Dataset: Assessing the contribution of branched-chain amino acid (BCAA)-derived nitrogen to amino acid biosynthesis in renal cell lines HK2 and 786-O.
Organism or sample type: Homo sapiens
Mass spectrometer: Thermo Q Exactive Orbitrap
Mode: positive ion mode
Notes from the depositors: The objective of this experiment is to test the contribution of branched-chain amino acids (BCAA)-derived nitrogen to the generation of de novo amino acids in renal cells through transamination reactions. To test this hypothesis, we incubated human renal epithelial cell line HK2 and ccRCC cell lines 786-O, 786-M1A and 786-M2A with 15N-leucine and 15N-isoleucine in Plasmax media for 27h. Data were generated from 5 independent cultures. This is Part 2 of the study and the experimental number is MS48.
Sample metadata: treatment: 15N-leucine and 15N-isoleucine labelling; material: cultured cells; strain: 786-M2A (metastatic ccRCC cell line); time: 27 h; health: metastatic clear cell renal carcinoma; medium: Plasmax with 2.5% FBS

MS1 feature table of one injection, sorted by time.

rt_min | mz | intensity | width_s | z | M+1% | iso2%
3.86 | 135.101 | 1.0e6 | 15 | - | - | -
3.86 | 198.087 | 2.1e5 | 18 | - | - | -
3.88 | 171.076 | 2.2e5 | 18 | - | - | -
3.88 | 219.097 | 1.8e5 | 18 | - | - | -
3.88 | 201.123 | 1.3e5 | 26 | - | - | -
3.88 | 159.027 | 1.2e5 | 15 | - | - | -
3.91 | 262.164 | 9.7e5 | 22 | - | - | -
3.91 | 98.984 | 6.0e5 | 17 | - | - | -
3.91 | 148.096 | 1.3e5 | 35 | - | - | -
3.95 | 217.117 | 1.5e5 | 40 | - | - | -
3.97 | 187.107 | 2.3e5 | 27 | - | - | -
3.97 | 235.153 | 1.3e5 | 62 | - | - | -
3.99 | 141.113 | 1.1e6 | 26 | - | - | -
3.99 | 98.984 | 5.7e5 | 5 | - | - | -
3.99 | 413.265 | 1.6e5 | 31 | - | - | -
3.99 | 263.167 | 1.4e5 | 19 | - | - | -
4.01 | 250.079 | 3.4e5 | 13 | - | - | -
4.01 | 309.202 | 3.1e5 | 23 | 1 | 22 | -
4.01 | 350.986 | 1.4e5 | 17 | - | - | -
4.01 | 348.989 | 1.3e5 | 17 | - | - | -
4.01 | 113.047 | 1.1e5 | 11 | - | - | -
4.03 | 87.093 | 1.2e6 | 6 | - | - | -
4.03 | 112.050 | 1.1e6 | 16 | 1 | 6 | -
4.03 | 102.066 | 3.4e5 | 11 | - | - | -
4.03 | 121.072 | 2.5e5 | 10 | - | - | -
4.03 | 338.265 | 9.8e4 | 36 | - | - | -
4.05 | 316.187 | 1.1e5 | 17 | - | - | -
4.05 | 527.433 | 1.0e5 | 46 | - | - | -
4.07 | 405.198 | 2.8e5 | 44 | 1 | 27 | -
4.07 | 220.169 | 1.1e5 | 46 | - | - | -
4.10 | 88.075 | 8.5e5 | 39 | - | - | -
4.10 | 204.091 | 1.8e5 | 14 | - | - | -
4.10 | 141.065 | 1.2e5 | 21 | - | - | -
4.10 | 112.120 | 1.1e5 | 50 | - | - | -
4.10 | 85.028 | 1.1e5 | 4 | - | - | -
4.10 | 150.037 | 1.0e5 | 14 | - | - | -
4.12 | 204.151 | 3.2e5 | 5 | - | - | -
4.12 | 133.093 | 2.2e5 | 6 | - | - | -
4.12 | 133.114 | 1.3e5 | 6 | - | - | -
4.12 | 204.159 | 1.2e5 | 8 | - | - | -
